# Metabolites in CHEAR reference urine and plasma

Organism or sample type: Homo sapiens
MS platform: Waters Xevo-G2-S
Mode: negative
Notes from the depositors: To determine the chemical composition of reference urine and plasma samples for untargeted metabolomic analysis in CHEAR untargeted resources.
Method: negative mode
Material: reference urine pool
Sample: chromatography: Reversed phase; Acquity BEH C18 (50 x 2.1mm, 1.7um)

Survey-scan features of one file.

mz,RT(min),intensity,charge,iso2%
679.008,2.34,1.2e4,-,-
320.153,2.34,1.0e4,-,-
286.991,2.34,9.4e3,-,-
354.984,2.34,7.9e3,-,-
859.042,2.34,7.8e3,-,-
308.117,2.36,2.1e4,-,-
645.015,2.36,2.1e4,-,-
655.019,2.36,1.6e4,-,-
422.993,2.36,1.6e4,-,-
573.011,2.36,1.5e4,-,-
557.012,2.36,1.5e4,-,-
673.004,2.36,1.5e4,-,-
378.999,2.36,1.4e4,-,-
80.916,2.36,1.4e4,-,-
658.999,2.36,1.4e4,-,-
615.002,2.36,1.3e4,-,-
427.011,2.36,1.3e4,-,-
725.026,2.36,1.3e4,-,-
775.033,2.36,1.1e4,-,-
404.997,2.36,1.0e4,-,-
266.986,2.36,1.0e4,-,-
336.071,2.36,9.1e3,-,-
553.021,2.36,8.0e3,-,-
188.035,2.37,3.1e4,-,-
302.991,2.37,3.0e4,-,-
367.002,2.37,2.8e4,-,-
245.030,2.37,2.7e4,-,-
189.982,2.37,2.6e4,-,-
384.995,2.37,2.4e4,-,-
300.993,2.37,2.1e4,-,-
695.018,2.37,1.9e4,-,-
350.994,2.37,1.9e4,-,-
427.000,2.37,1.8e4,-,-
641.002,2.37,1.7e4,-,-
539.007,2.37,1.6e4,-,-
723.012,2.37,1.5e4,-,-
432.993,2.37,1.5e4,-,-
482.993,2.37,1.4e4,-,-
320.117,2.37,1.4e4,-,-
509.014,2.37,1.3e4,-,-
452.990,2.37,1.3e4,-,-
342.991,2.37,1.3e4,-,-
330.984,2.37,1.3e4,-,-
397.111,2.37,1.1e4,-,-
652.997,2.37,9.7e3,-,-
753.034,2.37,9.6e3,-,-
169.849,2.37,9.0e3,-,-
294.101,2.39,2.8e4,-,-
328.151,2.39,2.7e4,-,-
359.135,2.39,2.7e4,-,-
335.135,2.39,1.8e4,-,-
185.011,2.39,1.7e4,-,-
575.011,2.39,1.7e4,-,-
333.000,2.39,1.7e4,-,-
675.009,2.39,1.6e4,-,-
433.045,2.39,1.6e4,-,-
489.140,2.39,1.4e4,-,-
361.113,2.39,1.4e4,-,-
368.985,2.39,1.4e4,-,-
456.994,2.39,1.2e4,-,-
611.017,2.39,1.2e4,-,-
596.998,2.39,1.2e4,-,-
280.985,2.39,1.2e4,-,-
274.996,2.39,1.2e4,-,-
401.144,2.39,9.9e3,-,-
474.994,2.39,9.5e3,-,-
509.278,2.39,9.4e3,-,-
642.993,2.39,9.3e3,-,-
463.029,2.39,9.2e3,-,-
423.020,2.39,9.0e3,-,-
845.012,2.39,7.9e3,-,-
501.008,2.39,7.7e3,-,-
452.193,2.41,3.1e4,-,-
252.994,2.41,2.5e4,-,-
466.998,2.41,2.3e4,-,-
357.083,2.41,2.1e4,-,-
434.992,2.41,1.8e4,-,-
631.006,2.41,1.8e4,-,-
444.995,2.41,1.8e4,-,-
709.026,2.41,1.8e4,-,-
525.271,2.41,1.7e4,-,-
598.999,2.41,1.7e4,-,-
228.051,2.41,1.6e4,-,-
358.997,2.41,1.6e4,-,-
691.005,2.41,1.6e4,-,-
547.003,2.41,1.6e4,-,-
402.989,2.41,1.5e4,-,-
346.996,2.41,1.4e4,-,-
200.953,2.41,1.4e4,-,-
455.008,2.41,1.2e4,-,-
462.987,2.41,1.2e4,-,-
242.988,2.41,1.2e4,-,-
739.031,2.41,1.1e4,-,-
427.123,2.41,1.1e4,-,-
534.989,2.41,1.1e4,-,-
395.033,2.41,1.1e4,-,-
620.995,2.41,1.1e4,-,-
979.045,2.41,9.9e3,-,-
552.992,2.41,8.0e3,-,-
355.104,2.41,7.9e3,-,-
